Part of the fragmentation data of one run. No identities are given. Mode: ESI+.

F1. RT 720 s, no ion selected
Intense: m/z 753.600
Moderate: m/z 754.900	758.800	732.800	784.800
Faint: m/z 759.800	733.600	752.800	716.700	755.800	772.900	692.700	703.600	785.600

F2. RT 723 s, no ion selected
Intense: m/z 753.800	754.900
Moderate: m/z 732.800	758.900	784.600	718.500	733.800
Faint: m/z 755.900	759.600	692.700	719.800	785.900	703.900	760.900

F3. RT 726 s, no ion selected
Intense: m/z 753.800	754.900	758.800
Moderate: m/z 732.700	718.800	759.800	784.800	692.700	719.800	752.600	716.700
Faint: m/z 733.700	703.800	734.800

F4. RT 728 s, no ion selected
Intense: m/z 753.800
Moderate: m/z 754.800	719.800	718.800	758.800	734.700	732.700	735.700	760.800	784.700	733.700
Faint: m/z 759.800	785.800	692.700

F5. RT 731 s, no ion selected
Intense: m/z 734.700	760.900	753.900	761.700	718.800
Moderate: m/z 735.700	754.900	719.800	758.900	732.800	762.800
Faint: m/z 744.700	736.800	784.900

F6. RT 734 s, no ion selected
Intense: m/z 760.800	761.800
Moderate: m/z 734.800
Faint: m/z 735.800	762.900	718.600	753.900	786.900	732.800	719.700	758.600	763.800	744.900	736.900

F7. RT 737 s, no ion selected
Intense: m/z 760.800	761.800
Moderate: m/z 734.700	786.900
Faint: m/z 762.800	787.900	735.700	718.700	732.800	763.800	719.700	731.600	753.800

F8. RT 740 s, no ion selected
Intense: m/z 760.800
Moderate: m/z 761.800	787.800	786.800	734.800
Faint: m/z 762.800	735.800	788.800	718.800	763.900	731.800	732.800	753.800	744.800

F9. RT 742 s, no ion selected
Intense: m/z 760.800	786.800	761.600
Moderate: m/z 787.700	734.800	762.900
Faint: m/z 788.800	735.700	763.800	753.800	732.700	718.600	744.800

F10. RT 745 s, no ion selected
Intense: m/z 760.800	786.900	761.800
Moderate: m/z 787.900
Faint: m/z 762.900	734.700	788.800	735.800	753.800	789.700	763.900	758.900

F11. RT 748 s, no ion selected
Intense: m/z 786.700	760.700	787.700	761.900
Faint: m/z 762.700	788.900	734.800	735.700	753.800	763.800	718.900	789.900	732.600

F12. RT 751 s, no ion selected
Intense: m/z 760.700	786.900
Moderate: m/z 787.900	761.800
Faint: m/z 788.700	762.800	734.600	763.700	735.600

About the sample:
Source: Homo sapiens
Study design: Human mammary epithelial stem-like cells were transfected to overexpress G6PD in the cytosol or on the peroxisomal membrane. Lipidomic profiles were compared to test whether peroxisomal membrane G6PD supports ether lipid synthesis.
Method: P184 scan
Material: mammary epithelial stem-like cells
Strain: hMEC FL2
Data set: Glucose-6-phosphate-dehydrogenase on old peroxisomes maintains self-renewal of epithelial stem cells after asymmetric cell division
